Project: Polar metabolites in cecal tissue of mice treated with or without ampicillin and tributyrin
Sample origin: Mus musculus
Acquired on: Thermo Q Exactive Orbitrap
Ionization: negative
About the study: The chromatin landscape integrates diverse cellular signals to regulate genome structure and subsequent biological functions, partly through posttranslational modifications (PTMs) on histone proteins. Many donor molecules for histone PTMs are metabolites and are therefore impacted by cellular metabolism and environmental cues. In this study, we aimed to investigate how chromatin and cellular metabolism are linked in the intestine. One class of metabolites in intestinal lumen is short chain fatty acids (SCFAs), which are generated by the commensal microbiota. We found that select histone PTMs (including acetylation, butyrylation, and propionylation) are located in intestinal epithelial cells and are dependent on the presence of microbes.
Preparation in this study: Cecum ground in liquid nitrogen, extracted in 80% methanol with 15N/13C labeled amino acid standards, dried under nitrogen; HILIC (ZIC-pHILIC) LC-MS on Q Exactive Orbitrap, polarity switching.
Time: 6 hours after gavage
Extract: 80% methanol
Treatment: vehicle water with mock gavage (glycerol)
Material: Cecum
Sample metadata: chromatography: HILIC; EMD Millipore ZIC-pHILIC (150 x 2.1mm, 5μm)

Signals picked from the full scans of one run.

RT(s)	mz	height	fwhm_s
579	62.020	4.3e4	17
579	62.051	3.1e4	8
580	535.154	9.0e4	13
580	598.150	7.1e4	13
580	478.162	4.6e4	17
580	543.140	3.4e4	15
580	467.086	2.8e4	21
581	91.030	1.9e5	8
581	157.052	1.6e5	8
581	171.068	1.5e5	11
581	159.068	1.3e5	15
581	105.046	8.8e4	6
581	268.070	4.5e4	17
581	156.963	3.6e4	29
581	97.030	3.1e4	46
583	253.031	1.2e5	50
583	138.067	6.2e4	23
583	98.036	4.0e4	11
584	616.291	9.5e4	38
584	481.208	6.6e4	21
585	209.949	1.7e5	31
585	162.940	1.2e5	38
585	61.009	9.3e4	21
585	237.008	4.3e4	38
585	59.985	3.8e4	42
585	135.971	3.6e4	15
585	61.024	2.9e4	25
587	62.985	2.1e5	44
587	211.946	3.9e4	21
587	318.932	3.7e4	19
587	115.076	3.3e4	15
587	266.089	2.8e4	29
589	215.838	9.2e4	44
589	88.988	3.6e4	10
591	73.021	2.7e5	13
591	150.983	3.3e4	83
591	105.936	2.7e4	15
593	62.004	1.3e5	11
593	131.091	6.2e4	17
593	62.051	2.9e4	15
595	60.977	9.8e4	25
595	338.088	4.7e4	15
595	61.925	4.2e4	34
595	91.022	2.9e4	31
597	68.014	1.9e5	10
597	209.067	9.8e4	15
597	213.012	8.7e4	21
597	69.009	7.0e4	8
597	101.981	4.7e4	19
597	93.009	3.6e4	8
597	183.986	2.7e4	13
598	62.004	1.2e5	12
598	66.010	1.2e5	10
598	273.076	1.1e5	44
598	61.008	1.1e5	21
598	172.098	3.1e4	17
600	178.018	2.4e5	21
600	121.052	1.9e5	10
600	91.030	1.8e5	10
600	131.036	1.7e5	8
600	122.036	1.6e5	8
600	130.041	1.5e5	10
600	108.020	1.4e5	8
600	107.025	1.4e5	10
600	157.052	1.3e5	10
600	171.068	1.2e5	10
600	123.056	1.1e5	19
600	125.036	1.1e5	102
600	150.067	9.3e4	17
600	186.078	9.1e4	8
600	172.063	7.1e4	8
600	134.072	6.2e4	8
600	175.062	6.0e4	6
600	121.041	5.6e4	6
600	81.046	5.6e4	8
600	129.976	4.9e4	33
600	146.072	4.7e4	13
600	108.057	4.5e4	17
600	150.031	4.4e4	8
600	96.057	4.2e4	8
600	167.058	4.2e4	40
600	149.994	4.2e4	44
600	181.051	3.5e4	23
600	97.041	3.4e4	8
600	138.031	3.3e4	6
600	110.044	3.0e4	8
600	60.962	2.7e4	25
602	157.087	3.1e4	54
603	547.170	2.9e4	23
604	285.094	9.1e4	19
604	89.052	8.3e4	13
606	88.997	9.7e4	19
606	222.098	5.9e4	21
606	297.243	4.0e4	29
606	88.970	2.8e4	21
607	461.208	4.0e4	37
608	65.014	2.2e5	8
608	68.014	2.1e5	8
608	65.998	1.2e5	8
608	99.020	9.5e4	17
608	124.052	8.6e4	33
608	159.068	7.9e4	10
608	108.020	7.4e4	8
608	86.025	5.2e4	8
608	81.046	4.9e4	15
608	98.036	3.4e4	13
608	484.174	4.3e4	33
610	73.021	2.6e5	10
610	160.061	9.4e4	15
610	283.078	5.4e4	33
612	125.900	4.8e4	19
612	114.024	3.1e4	8
612	61.972	2.9e4	8
614	186.045	2.0e5	19
614	73.022	1.9e5	15
614	289.037	2.8e4	8
616	242.078	2.7e5	15
616	147.030	2.3e5	50
616	212.988	9.3e4	21
616	115.021	8.8e4	25
616	186.078	7.3e4	6
616	133.052	7.2e4	10
616	122.036	7.0e4	15
616	173.083	5.8e4	10
616	149.047	5.2e4	8
616	168.050	3.3e4	27
616	134.072	3.3e4	31
616	284.267	3.2e4	35
616	198.078	3.0e4	23
616	283.068	2.8e4	19
618	88.997	8.9e4	21
618	288.084	4.5e4	15
618	117.056	4.0e4	31
618	100.986	3.6e4	46
618	257.089	3.3e4	89
620	150.023	5.7e4	19
620	118.041	4.7e4	10
620	124.040	3.4e4	54
620	123.020	3.1e4	23
622	269.067	1.4e5	17
622	114.936	8.7e4	37
622	215.129	6.5e4	33
624	60.977	9.6e4	25
624	61.008	7.4e4	14
624	150.041	4.7e4	8
624	226.996	3.8e4	43
624	444.181	3.0e4	31
625	147.030	3.0e5	74
625	105.936	3.2e4	70
625	152.046	2.9e4	15
625	170.082	2.8e4	146
627	243.062	2.5e5	14
627	96.970	1.3e5	202
627	279.009	4.3e4	17
627	320.037	3.7e4	19
627	153.030	3.5e4	14
627	164.035	3.2e4	35
627	144.057	3.1e4	23
627	108.057	3.1e4	23
629	111.009	1.2e5	73
629	103.999	9.9e4	95
629	209.030	5.3e4	62
629	149.995	3.9e4	107
629	170.997	3.6e4	54
629	191.002	2.9e4	19
629	125.024	2.8e4	68
629	59.985	2.7e4	127
631	116.929	6.4e4	60
631	118.041	6.0e4	15
631	147.068	5.5e4	23
631	107.025	5.3e4	25
631	88.988	4.9e4	15
631	112.988	4.7e4	70
631	121.041	3.3e4	10
631	294.993	2.9e4	19
631	225.113	2.7e4	17
633	94.981	2.8e5	29
633	203.083	2.6e5	15
633	101.025	2.0e5	378
633	85.030	1.5e5	21
633	66.010	1.2e5	12
633	131.036	8.2e4	12
633	122.036	7.8e4	10
633	69.009	6.5e4	12
633	171.067	6.2e4	25
633	214.022	5.8e4	19
633	133.052	5.4e4	14
633	93.009	4.4e4	10
633	105.046	4.2e4	31
633	138.067	3.6e4	27
633	175.062	3.4e4	31
633	146.036	3.3e4	8
633	98.036	2.8e4	27
633	165.040	2.8e4	46
633	67.030	2.7e4	8
635	108.020	8.0e4	23
635	61.009	6.7e4	8
635	135.030	3.8e4	27
636	467.192	3.7e4	21
637	163.025	6.1e4	33
